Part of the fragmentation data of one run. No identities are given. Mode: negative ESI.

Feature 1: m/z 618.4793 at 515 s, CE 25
78.9847 = 1000, 160.0065 = 188, 168.0248 = 181, 301.2281 = 251, 307.3653 = 206, 494.4837 = 195, 595.9352 = 247, 618.4772 = 470

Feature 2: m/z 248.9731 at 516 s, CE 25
248.9114 = 8, 248.9730 = 1000, 249.0352 = 9, 249.1508 = 5

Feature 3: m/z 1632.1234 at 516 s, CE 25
168.0426 = 79, 255.2325 = 732, 256.2369 = 144, 283.2426 = 192, 301.2344 = 180, 303.2326 = 1000, 304.2367 = 283, 327.2329 = 681, 328.2354 = 228, 480.3076 = 165, 766.5402 = 782, 767.5430 = 715, 790.5396 = 865, 791.5443 = 828

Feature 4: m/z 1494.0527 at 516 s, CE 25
140.0102 = 36, 229.1964 = 44, 255.2330 = 535, 277.2171 = 351, 283.2437 = 257, 300.2196 = 36, 301.2218 = 209, 327.2328 = 672, 452.2806 = 161, 476.7746 = 34, 712.4968 = 227, 762.5076 = 1000

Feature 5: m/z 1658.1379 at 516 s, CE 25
255.2337 = 437, 281.2481 = 362, 283.2442 = 183, 301.2033 = 166, 301.2430 = 158, 303.2326 = 1000, 304.2377 = 297, 327.2332 = 719, 328.2362 = 287, 506.3241 = 150, 766.5414 = 940, 767.5436 = 729, 816.5540 = 861, 817.5592 = 884

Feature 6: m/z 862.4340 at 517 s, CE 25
78.9579 = 446, 141.9606 = 326, 152.9945 = 539, 196.0378 = 332, 255.2324 = 938, 327.2331 = 592, 518.2001 = 1000, 802.3907 = 923, 844.4191 = 774

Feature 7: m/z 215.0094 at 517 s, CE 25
214.9598 = 8, 215.0094 = 1000, 215.1267 = 9

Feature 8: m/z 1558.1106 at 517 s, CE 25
253.2172 = 971, 254.2212 = 215, 255.2327 = 865, 256.2357 = 232, 303.2327 = 1000, 304.2369 = 333, 327.2328 = 139, 480.3106 = 190, 716.5233 = 863, 717.5270 = 768, 766.5408 = 929, 767.5435 = 917, 776.5220 = 150, 777.5341 = 163

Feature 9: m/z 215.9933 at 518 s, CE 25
144.0083 = 23, 215.9933 = 1000

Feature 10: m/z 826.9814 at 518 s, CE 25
168.0425 = 32, 205.1963 = 14, 224.0695 = 24, 255.2328 = 388, 256.2358 = 35, 259.2428 = 62, 301.2260 = 20, 303.2328 = 1000, 304.2364 = 140, 462.2969 = 17, 480.3092 = 96, 481.3151 = 15, 766.5396 = 399, 767.5432 = 188

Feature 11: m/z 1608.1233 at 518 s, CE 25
85.1702 = 27, 85.2817 = 24, 168.0425 = 28, 255.2328 = 385, 256.2361 = 82, 259.2428 = 53, 303.2328 = 1000, 304.2361 = 291, 480.3097 = 100, 481.3133 = 34, 766.5396 = 741, 767.5429 = 684, 826.5606 = 30, 827.5635 = 35

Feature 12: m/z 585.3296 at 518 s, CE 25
94.9944 = 23, 99.9228 = 20, 159.0839 = 1000, 301.2301 = 66, 306.6906 = 21, 497.5052 = 21, 546.9851 = 20

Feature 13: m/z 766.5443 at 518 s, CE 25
168.0423 = 34, 205.1958 = 15, 224.0690 = 27, 255.2328 = 427, 259.2430 = 70, 303.2327 = 1000, 462.2993 = 16, 480.3097 = 89, 766.5390 = 241

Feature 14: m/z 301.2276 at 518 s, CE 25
111.9880 = 859, 137.8404 = 936, 226.7882 = 1000

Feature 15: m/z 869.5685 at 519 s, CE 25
87.0078 = 227, 88.0029 = 1000, 148.0478 = 40, 255.2331 = 68, 301.2194 = 133, 303.2330 = 172, 442.0622 = 59, 466.8550 = 43, 505.9888 = 45, 525.7753 = 51, 766.5461 = 61, 869.5577 = 83

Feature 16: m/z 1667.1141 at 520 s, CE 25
78.9580 = 49, 98.5050 = 38, 152.9951 = 54, 223.0009 = 45, 241.0117 = 199, 283.2643 = 188, 284.2673 = 44, 303.2329 = 189, 304.2365 = 51, 419.2571 = 103, 581.3106 = 88, 582.3141 = 42, 885.5508 = 924, 886.5536 = 1000

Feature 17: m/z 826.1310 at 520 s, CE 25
168.0423 = 26, 205.1954 = 14, 224.0684 = 19, 255.2329 = 380, 259.2430 = 52, 301.2186 = 11, 303.2328 = 1000, 462.2966 = 19, 480.3091 = 98, 766.5398 = 554

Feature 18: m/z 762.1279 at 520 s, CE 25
78.9580 = 12, 140.0111 = 57, 177.1644 = 13, 191.1798 = 11, 196.0377 = 50, 229.1959 = 60, 255.2329 = 740, 283.2432 = 427, 297.2225 = 12, 301.2153 = 27, 327.2330 = 1000, 434.2676 = 27, 452.2786 = 199, 506.2683 = 12

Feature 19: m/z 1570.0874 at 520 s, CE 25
78.9579 = 32, 84.7223 = 33, 140.0109 = 50, 196.0382 = 36, 229.1958 = 48, 255.2330 = 629, 283.2430 = 314, 327.2330 = 925, 328.2369 = 37, 434.2705 = 23, 452.2789 = 171, 762.5085 = 1000, 763.5128 = 54, 788.5238 = 26

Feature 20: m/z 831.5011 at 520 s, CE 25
255.2331 = 590, 256.2360 = 401, 283.2415 = 195, 284.2466 = 181, 301.2251 = 106, 303.2338 = 107, 304.2370 = 232, 305.2384 = 246, 306.2423 = 131, 327.2333 = 665, 328.2361 = 528, 453.2807 = 123, 763.5123 = 1000, 771.5524 = 343

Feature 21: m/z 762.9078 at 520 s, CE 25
78.9578 = 22, 140.0110 = 86, 177.1640 = 16, 196.0374 = 59, 229.1959 = 74, 249.1862 = 18, 255.2328 = 874, 256.2367 = 47, 283.2431 = 445, 284.2468 = 35, 327.2328 = 1000, 328.2365 = 76, 434.2674 = 36, 452.2783 = 196

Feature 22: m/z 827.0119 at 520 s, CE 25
168.0423 = 32, 205.1958 = 13, 224.0691 = 23, 255.2328 = 428, 256.2372 = 41, 259.2431 = 59, 303.2329 = 1000, 304.2361 = 155, 462.3007 = 11, 480.3093 = 95, 481.3127 = 21, 766.5400 = 378, 767.5438 = 235

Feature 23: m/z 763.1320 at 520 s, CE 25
140.0110 = 128, 196.0380 = 84, 229.1960 = 79, 230.2006 = 38, 255.2329 = 980, 256.2363 = 492, 283.2432 = 437, 284.2465 = 334, 327.2330 = 1000, 328.2365 = 896, 434.2668 = 34, 435.2696 = 31, 452.2788 = 198, 453.2822 = 188

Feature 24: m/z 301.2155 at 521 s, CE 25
79.4126 = 1000, 172.6728 = 998

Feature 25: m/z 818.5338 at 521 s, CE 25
168.0417 = 85, 229.2784 = 144, 255.2329 = 317, 279.2333 = 161, 283.2372 = 131, 283.2652 = 307, 303.2336 = 608, 327.2326 = 685, 328.2363 = 124, 331.2656 = 99, 508.3032 = 103, 766.5437 = 291, 768.5328 = 83, 818.5419 = 1000

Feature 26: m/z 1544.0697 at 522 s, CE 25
78.9579 = 22, 84.7223 = 36, 140.0109 = 39, 177.1644 = 12, 190.6205 = 11, 196.0376 = 35, 229.1960 = 44, 255.2329 = 570, 283.2430 = 313, 327.2329 = 852, 434.2675 = 25, 452.2786 = 164, 506.2669 = 11, 762.5081 = 1000

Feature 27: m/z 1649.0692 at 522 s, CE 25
78.9580 = 37, 152.9952 = 63, 223.0014 = 42, 241.0117 = 180, 283.2641 = 175, 284.2673 = 41, 303.2330 = 194, 304.2354 = 52, 419.2570 = 102, 420.2609 = 38, 581.3107 = 80, 582.3174 = 37, 885.5506 = 915, 886.5537 = 1000

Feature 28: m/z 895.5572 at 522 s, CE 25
88.0028 = 221, 112.9846 = 1000, 133.9925 = 60, 155.8424 = 55, 255.2334 = 151, 256.2362 = 84, 284.2416 = 71, 327.2325 = 120, 466.6691 = 57, 763.5125 = 187, 895.5588 = 273

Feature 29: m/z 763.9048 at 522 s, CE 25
78.9578 = 39, 140.0110 = 143, 196.0381 = 86, 229.1962 = 74, 230.1994 = 42, 255.2329 = 937, 256.2363 = 611, 283.2431 = 397, 284.2463 = 385, 327.2330 = 914, 328.2364 = 1000, 329.2404 = 58, 452.2787 = 172, 453.2823 = 163

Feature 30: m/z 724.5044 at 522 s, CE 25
125.0002 = 88, 181.0254 = 44, 255.2330 = 686, 256.2361 = 348, 259.2435 = 71, 289.2168 = 84, 301.2001 = 74, 301.2360 = 106, 303.2327 = 961, 304.2361 = 1000, 310.8773 = 45, 437.2695 = 78, 438.2696 = 106, 724.5016 = 543

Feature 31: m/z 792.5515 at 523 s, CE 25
88.0607 = 12, 168.0422 = 54, 205.1956 = 12, 224.0695 = 36, 255.2327 = 188, 259.2427 = 59, 281.2485 = 448, 285.2572 = 31, 303.2328 = 1000, 329.2485 = 446, 480.3105 = 35, 488.3136 = 18, 506.3249 = 93, 792.5549 = 373

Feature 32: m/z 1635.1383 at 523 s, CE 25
255.2327 = 281, 256.2365 = 64, 259.2430 = 52, 281.2491 = 162, 303.2330 = 1000, 304.2361 = 252, 329.2495 = 91, 330.2528 = 41, 480.3097 = 62, 506.3268 = 52, 766.5399 = 417, 767.5426 = 397, 792.5556 = 429, 793.5594 = 434

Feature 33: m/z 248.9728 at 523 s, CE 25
248.9731 = 1000, 249.0358 = 12, 249.1496 = 6

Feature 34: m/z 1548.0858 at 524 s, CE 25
140.0111 = 81, 255.2333 = 737, 256.2363 = 304, 283.2437 = 306, 284.2470 = 221, 327.2330 = 1000, 328.2368 = 564, 329.2406 = 256, 452.2780 = 161, 762.5092 = 564, 763.5116 = 451, 764.5143 = 571, 765.5168 = 388, 766.5233 = 89

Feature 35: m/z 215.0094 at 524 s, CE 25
214.9611 = 5, 214.9706 = 6, 215.0093 = 1000, 215.0482 = 5, 215.0590 = 8, 215.1277 = 10

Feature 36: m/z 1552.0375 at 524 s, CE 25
78.9580 = 23, 87.6128 = 21, 140.0108 = 54, 196.0376 = 43, 229.1956 = 54, 255.2328 = 331, 281.2484 = 376, 283.2430 = 374, 327.2327 = 1000, 452.2783 = 83, 460.2828 = 19, 478.2935 = 100, 762.5077 = 553, 788.5238 = 596

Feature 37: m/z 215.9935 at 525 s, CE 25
144.0083 = 15, 215.9929 = 1000

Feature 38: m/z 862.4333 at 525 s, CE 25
152.9954 = 499, 241.0120 = 687, 255.2325 = 621, 279.2322 = 405, 281.2486 = 357, 283.2650 = 330, 284.2693 = 330, 301.2304 = 1000, 303.2330 = 434, 327.2344 = 351, 518.1984 = 920, 582.3167 = 359, 802.3907 = 799, 844.4209 = 484

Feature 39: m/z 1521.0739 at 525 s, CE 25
140.0113 = 85, 255.2328 = 701, 256.2375 = 162, 281.2491 = 128, 283.2427 = 412, 284.2481 = 138, 327.2328 = 1000, 328.2362 = 344, 452.2801 = 173, 453.2809 = 62, 762.5084 = 738, 763.5126 = 794, 788.5231 = 98, 789.5277 = 122

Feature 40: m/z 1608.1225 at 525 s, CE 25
85.1705 = 38, 168.0436 = 16, 255.2329 = 277, 259.2440 = 46, 281.2491 = 37, 283.2434 = 19, 301.2241 = 39, 303.2328 = 819, 327.2342 = 51, 480.3098 = 77, 766.5401 = 1000, 767.5350 = 25, 788.5256 = 58, 826.5564 = 45

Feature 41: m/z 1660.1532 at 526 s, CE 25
255.2325 = 75, 259.2426 = 48, 281.2484 = 349, 282.2511 = 84, 301.2187 = 69, 303.2329 = 1000, 304.2358 = 215, 329.2477 = 88, 506.3239 = 91, 792.5556 = 724, 793.5582 = 699, 853.5731 = 40, 870.5684 = 36, 871.5510 = 55

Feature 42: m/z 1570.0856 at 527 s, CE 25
78.9578 = 36, 87.6127 = 27, 140.0108 = 50, 196.0368 = 36, 229.1959 = 49, 255.2329 = 215, 281.2486 = 453, 283.2430 = 354, 327.2328 = 1000, 452.2780 = 56, 460.2840 = 20, 478.2939 = 115, 762.5082 = 447, 788.5243 = 843

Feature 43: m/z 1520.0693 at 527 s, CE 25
78.9579 = 23, 84.7223 = 36, 140.0108 = 37, 196.0375 = 30, 229.1961 = 41, 249.1862 = 13, 255.2328 = 540, 283.2430 = 293, 301.2295 = 16, 327.2328 = 813, 434.2677 = 22, 452.2784 = 149, 762.5079 = 1000, 788.5159 = 14

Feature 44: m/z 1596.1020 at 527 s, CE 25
140.0110 = 74, 196.0372 = 56, 229.1954 = 53, 281.2486 = 708, 282.2519 = 177, 283.2429 = 377, 284.2459 = 121, 301.2284 = 92, 327.2330 = 1000, 328.2362 = 332, 478.2933 = 161, 479.2975 = 69, 788.5237 = 764, 789.5276 = 749

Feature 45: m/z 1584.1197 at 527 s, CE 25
82.5035 = 34, 85.1701 = 34, 168.0427 = 29, 224.0688 = 28, 255.2328 = 553, 259.2431 = 34, 279.2327 = 842, 303.2327 = 821, 462.2997 = 25, 480.3098 = 151, 742.5396 = 998, 766.5395 = 1000, 802.5590 = 60, 826.5588 = 48

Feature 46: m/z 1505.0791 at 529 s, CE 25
83.0568 = 34, 152.9950 = 47, 171.0060 = 15, 186.8747 = 14, 255.2329 = 225, 281.2485 = 661, 281.2852 = 14, 301.2164 = 21, 391.2251 = 26, 465.2635 = 24, 483.2737 = 20, 687.5460 = 39, 747.5189 = 1000, 748.5222 = 19

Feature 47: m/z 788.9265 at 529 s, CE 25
78.9578 = 25, 140.0110 = 91, 177.1638 = 19, 196.0376 = 64, 229.1962 = 77, 281.2487 = 962, 282.2520 = 103, 283.2431 = 457, 284.2452 = 60, 327.2329 = 1000, 328.2362 = 145, 460.2827 = 26, 478.2935 = 165, 479.2971 = 25

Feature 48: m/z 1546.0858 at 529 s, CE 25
78.9579 = 19, 87.6129 = 35, 140.0111 = 49, 196.0373 = 29, 197.1245 = 10, 229.1962 = 38, 249.1853 = 13, 281.2486 = 572, 283.2430 = 297, 301.2270 = 18, 327.2328 = 801, 460.2834 = 28, 478.2939 = 146, 788.5239 = 1000

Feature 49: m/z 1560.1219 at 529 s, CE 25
82.5036 = 36, 168.0423 = 16, 185.6285 = 12, 255.2328 = 279, 279.2328 = 900, 462.2991 = 11, 480.3096 = 60, 742.5396 = 1000, 743.5462 = 16, 802.5604 = 54

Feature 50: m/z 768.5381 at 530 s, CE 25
168.0426 = 97, 255.2326 = 310, 256.2360 = 354, 257.2399 = 77, 260.2469 = 50, 279.2332 = 860, 281.2484 = 438, 301.2245 = 140, 303.2325 = 574, 304.2364 = 631, 305.2393 = 299, 481.3129 = 51, 506.3202 = 49, 768.5430 = 1000

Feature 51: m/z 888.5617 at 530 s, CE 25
129.0183 = 80, 131.0341 = 247, 152.9952 = 55, 241.0112 = 67, 255.2327 = 73, 279.2331 = 104, 283.2650 = 63, 284.2673 = 56, 301.2195 = 95, 304.2378 = 75, 305.2400 = 39, 583.3154 = 64, 697.4832 = 55, 888.5645 = 1000

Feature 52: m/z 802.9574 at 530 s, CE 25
168.0423 = 23, 224.0693 = 13, 255.2328 = 317, 256.2363 = 28, 279.2328 = 1000, 280.2361 = 95, 462.2980 = 12, 480.3090 = 62, 742.5400 = 442, 743.5429 = 146

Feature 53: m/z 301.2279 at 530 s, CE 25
78.2254 = 732, 98.2742 = 848, 107.5789 = 792, 110.9421 = 855, 150.6290 = 826, 151.2806 = 947, 231.4312 = 1000

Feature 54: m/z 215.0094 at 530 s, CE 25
214.9606 = 6, 215.0093 = 1000, 215.0481 = 6, 215.0582 = 9, 215.1271 = 7

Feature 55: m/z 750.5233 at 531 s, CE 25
168.0423 = 101, 255.2331 = 46, 256.2370 = 39, 269.2480 = 42, 281.2487 = 109, 282.2522 = 138, 283.2550 = 78, 301.2153 = 81, 303.2333 = 46, 304.2360 = 33, 329.2484 = 52, 689.5626 = 52, 690.5642 = 1000, 750.5257 = 328

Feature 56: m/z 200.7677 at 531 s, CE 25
95.9863 = 855, 106.9643 = 1000, 159.8715 = 906

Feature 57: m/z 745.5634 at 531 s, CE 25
89.0234 = 197, 101.0234 = 185, 113.0237 = 71, 119.0341 = 154, 255.2325 = 304, 256.2359 = 344, 257.2389 = 181, 279.2329 = 691, 280.2361 = 1000, 281.2392 = 594, 282.2422 = 197, 536.5057 = 124, 537.5079 = 532, 699.5651 = 768

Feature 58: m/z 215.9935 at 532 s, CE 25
144.0078 = 19, 215.9932 = 1000

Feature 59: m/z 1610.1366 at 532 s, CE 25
255.2325 = 383, 256.2367 = 75, 279.2330 = 1000, 280.2360 = 300, 281.2487 = 352, 282.2522 = 71, 301.2211 = 75, 303.2328 = 836, 304.2367 = 266, 329.2495 = 58, 742.5394 = 728, 743.5425 = 586, 792.5552 = 714, 793.5593 = 678

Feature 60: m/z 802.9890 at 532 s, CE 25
168.0423 = 20, 224.0700 = 15, 255.2327 = 337, 256.2366 = 27, 279.2327 = 1000, 280.2359 = 76, 462.2988 = 10, 480.3091 = 59, 742.5395 = 420, 743.5438 = 97

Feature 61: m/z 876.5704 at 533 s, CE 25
229.1971 = 59, 255.2329 = 409, 279.2328 = 1000, 281.2533 = 361, 283.2386 = 97, 283.2646 = 263, 303.2328 = 216, 325.2155 = 138, 327.2327 = 574, 391.2262 = 58, 506.3271 = 95, 714.5082 = 817, 816.5556 = 726, 876.5623 = 820

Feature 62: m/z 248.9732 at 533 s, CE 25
248.9111 = 8, 248.9729 = 1000, 249.0327 = 7, 249.1497 = 6

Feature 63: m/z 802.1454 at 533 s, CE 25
168.0426 = 21, 224.0690 = 14, 255.2328 = 339, 279.2329 = 1000, 462.2994 = 11, 480.3096 = 59, 742.5398 = 518

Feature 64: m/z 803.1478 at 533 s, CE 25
168.0416 = 31, 224.0687 = 15, 255.2328 = 343, 256.2361 = 151, 279.2328 = 1000, 280.2361 = 575, 301.2250 = 14, 462.2982 = 12, 463.3033 = 12, 480.3090 = 49, 481.3157 = 45, 742.5389 = 78, 743.5432 = 797

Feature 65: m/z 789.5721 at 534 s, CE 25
78.9577 = 38, 140.0109 = 121, 196.0375 = 91, 229.1956 = 83, 230.1994 = 51, 281.2486 = 1000, 282.2520 = 671, 283.2430 = 468, 284.2461 = 365, 327.2328 = 993, 328.2363 = 933, 460.2836 = 26, 478.2934 = 171, 479.2976 = 194

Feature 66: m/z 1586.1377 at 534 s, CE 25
168.0425 = 28, 255.2327 = 177, 256.2360 = 39, 279.2328 = 1000, 280.2362 = 252, 281.2483 = 237, 282.2518 = 58, 480.3091 = 28, 506.3240 = 28, 742.5398 = 349, 743.5432 = 325, 768.5549 = 358, 769.5584 = 346, 829.5755 = 21

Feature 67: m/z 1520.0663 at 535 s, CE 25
78.9579 = 25, 84.7223 = 36, 140.0107 = 45, 196.0375 = 31, 229.1960 = 50, 255.2328 = 562, 283.2427 = 288, 301.2151 = 64, 303.2329 = 96, 327.2327 = 809, 434.2728 = 17, 452.2776 = 164, 738.5155 = 54, 762.5084 = 1000

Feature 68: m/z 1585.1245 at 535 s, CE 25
255.2327 = 437, 256.2355 = 89, 279.2327 = 1000, 280.2364 = 184, 281.2480 = 70, 301.2333 = 71, 303.2327 = 625, 304.2361 = 188, 480.3078 = 125, 742.5396 = 653, 743.5424 = 459, 766.5411 = 473, 767.5417 = 476, 768.5563 = 164

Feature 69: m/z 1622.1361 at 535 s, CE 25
255.2328 = 328, 256.2357 = 94, 269.2484 = 353, 270.2514 = 103, 279.2331 = 1000, 280.2365 = 297, 283.2415 = 234, 327.2326 = 612, 328.2360 = 217, 494.3252 = 102, 742.5418 = 736, 743.5438 = 624, 804.5555 = 705, 805.5606 = 823

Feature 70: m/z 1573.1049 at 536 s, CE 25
140.0112 = 91, 255.2325 = 76, 281.2485 = 651, 282.2537 = 200, 283.2430 = 378, 284.2461 = 83, 301.2272 = 168, 303.2330 = 143, 327.2327 = 1000, 328.2377 = 335, 478.2977 = 123, 788.5261 = 802, 789.5271 = 783, 815.5453 = 99

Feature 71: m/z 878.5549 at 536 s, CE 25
168.0427 = 39, 259.2422 = 53, 281.2487 = 175, 283.2404 = 83, 301.2357 = 60, 303.2331 = 1000, 307.2643 = 377, 327.2326 = 224, 329.2486 = 331, 436.2842 = 42, 532.3435 = 97, 746.5126 = 173, 818.5710 = 920, 878.5587 = 215

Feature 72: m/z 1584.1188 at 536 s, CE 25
78.6767 = 61, 92.5536 = 41, 98.2774 = 50, 144.9088 = 46, 255.2328 = 562, 259.2452 = 48, 279.2328 = 879, 303.2331 = 896, 384.1611 = 47, 480.3086 = 152, 738.5099 = 56, 742.5397 = 863, 766.5406 = 1000, 1094.0657 = 49

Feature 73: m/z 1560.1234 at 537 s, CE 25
82.5035 = 28, 82.6150 = 21, 168.0420 = 24, 255.2328 = 325, 256.2360 = 85, 279.2328 = 1000, 280.2361 = 277, 303.2321 = 17, 480.3095 = 56, 481.3109 = 21, 742.5402 = 762, 743.5433 = 713, 802.5610 = 39, 803.5611 = 44

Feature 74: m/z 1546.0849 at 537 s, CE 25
255.2330 = 600, 259.2430 = 61, 281.2490 = 229, 283.2429 = 228, 301.2274 = 60, 303.2330 = 1000, 304.2349 = 67, 327.2329 = 652, 452.2794 = 194, 478.2938 = 59, 738.5093 = 686, 739.5132 = 63, 762.5089 = 397, 788.5246 = 486

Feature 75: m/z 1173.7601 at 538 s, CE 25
147.0854 = 10, 204.8619 = 11, 257.1539 = 55, 323.3753 = 10, 377.6978 = 10, 677.4011 = 14, 895.5691 = 12, 1031.3435 = 13, 1173.7620 = 1000

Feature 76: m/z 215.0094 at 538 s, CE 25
214.9596 = 8, 215.0093 = 1000, 215.0480 = 6, 215.0575 = 6, 215.1279 = 9

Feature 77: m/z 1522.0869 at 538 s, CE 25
140.0110 = 35, 196.0374 = 26, 255.2328 = 415, 256.2362 = 100, 259.2428 = 63, 303.2328 = 1000, 304.2362 = 298, 329.2485 = 34, 452.2784 = 92, 453.2827 = 31, 738.5088 = 457, 739.5118 = 445, 764.5199 = 19, 765.5264 = 24

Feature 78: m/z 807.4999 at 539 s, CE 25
140.0110 = 40, 255.2328 = 480, 256.2360 = 271, 259.2434 = 46, 260.2463 = 40, 280.2370 = 32, 281.2397 = 37, 303.2329 = 876, 304.2363 = 791, 452.2789 = 88, 453.2812 = 77, 739.5119 = 1000, 747.5580 = 68, 807.5108 = 47

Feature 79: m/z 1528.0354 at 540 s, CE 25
140.0105 = 97, 255.2330 = 558, 281.2483 = 507, 283.2421 = 229, 301.2292 = 151, 303.2332 = 1000, 327.2327 = 853, 329.2489 = 148, 452.2772 = 146, 478.2939 = 141, 738.5070 = 636, 762.5048 = 175, 764.5242 = 214, 788.5236 = 784

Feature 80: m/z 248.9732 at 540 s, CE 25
248.9118 = 7, 248.9730 = 1000, 249.0352 = 9

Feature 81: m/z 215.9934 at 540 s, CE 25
144.0086 = 20, 215.9931 = 1000

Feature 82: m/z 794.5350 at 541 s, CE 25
168.0432 = 49, 255.2323 = 131, 259.2421 = 53, 279.2335 = 236, 281.2470 = 61, 283.2638 = 342, 301.2184 = 165, 302.2203 = 91, 303.2328 = 1000, 304.2343 = 51, 508.3013 = 60, 734.5854 = 71, 742.5364 = 76, 794.5410 = 845

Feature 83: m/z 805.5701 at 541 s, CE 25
168.0424 = 33, 255.2329 = 271, 256.2363 = 295, 257.2396 = 147, 279.2330 = 679, 280.2362 = 862, 281.2393 = 487, 282.2424 = 168, 301.2137 = 32, 481.3123 = 38, 482.3128 = 56, 743.5433 = 93, 744.5460 = 120, 745.5495 = 1000

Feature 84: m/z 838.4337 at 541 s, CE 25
78.9580 = 194, 141.9596 = 205, 152.9954 = 221, 196.8941 = 236, 255.2330 = 382, 303.2328 = 352, 327.2317 = 308, 328.2357 = 408, 518.2014 = 241, 751.5195 = 168, 778.3882 = 650, 778.5646 = 890, 820.4272 = 298, 838.4269 = 1000

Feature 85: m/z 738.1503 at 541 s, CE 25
140.0110 = 29, 196.0380 = 21, 205.1954 = 20, 255.2328 = 399, 259.2432 = 68, 301.2158 = 13, 303.2328 = 1000, 434.2676 = 17, 452.2790 = 85

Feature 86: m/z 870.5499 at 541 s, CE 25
87.0074 = 30, 112.9846 = 1000, 255.2326 = 77, 279.2345 = 44, 303.2328 = 179, 400.1680 = 25, 738.5095 = 99

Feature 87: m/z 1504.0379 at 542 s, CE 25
78.9578 = 14, 84.9461 = 14, 140.0109 = 33, 196.0375 = 23, 205.1956 = 13, 255.2327 = 242, 259.2428 = 59, 281.2484 = 196, 303.2328 = 1000, 329.2483 = 95, 452.2782 = 59, 478.2945 = 46, 738.5087 = 351, 764.5237 = 406

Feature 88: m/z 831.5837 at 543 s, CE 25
255.2324 = 61, 256.2366 = 54, 279.2329 = 651, 280.2361 = 750, 281.2422 = 600, 282.2506 = 367, 283.2549 = 197, 284.2568 = 55, 303.2345 = 44, 305.2471 = 48, 306.2520 = 101, 769.5618 = 79, 770.5606 = 129, 771.5639 = 1000

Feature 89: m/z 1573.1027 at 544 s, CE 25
78.9579 = 23, 140.0108 = 37, 196.0370 = 28, 255.2331 = 25, 259.2425 = 60, 281.2487 = 442, 282.2522 = 122, 303.2330 = 1000, 304.2364 = 297, 329.2467 = 34, 478.2939 = 94, 479.2968 = 28, 764.5237 = 479, 765.5277 = 447

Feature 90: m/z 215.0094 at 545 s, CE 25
215.0094 = 1000, 215.0485 = 6, 215.0583 = 9, 215.1272 = 8

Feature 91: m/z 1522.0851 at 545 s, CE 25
78.9577 = 15, 84.9462 = 22, 140.0110 = 34, 196.0373 = 24, 205.1956 = 14, 255.2329 = 103, 259.2427 = 56, 281.2485 = 330, 303.2328 = 1000, 329.2477 = 23, 452.2777 = 26, 478.2945 = 69, 738.5095 = 175, 764.5236 = 636

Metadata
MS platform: Thermo Q Exactive Plus Orbitrap
Preparation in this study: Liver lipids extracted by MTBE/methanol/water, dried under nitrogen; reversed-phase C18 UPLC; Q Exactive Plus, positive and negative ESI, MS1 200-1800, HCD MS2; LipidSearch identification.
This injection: method: negative mode, reversed phase C18; run type: pooled QC; chromatography: Reversed phase; ACQUITY UPLC CSH C18 (100 x 2.1mm,1.7um); material: Liver
Title: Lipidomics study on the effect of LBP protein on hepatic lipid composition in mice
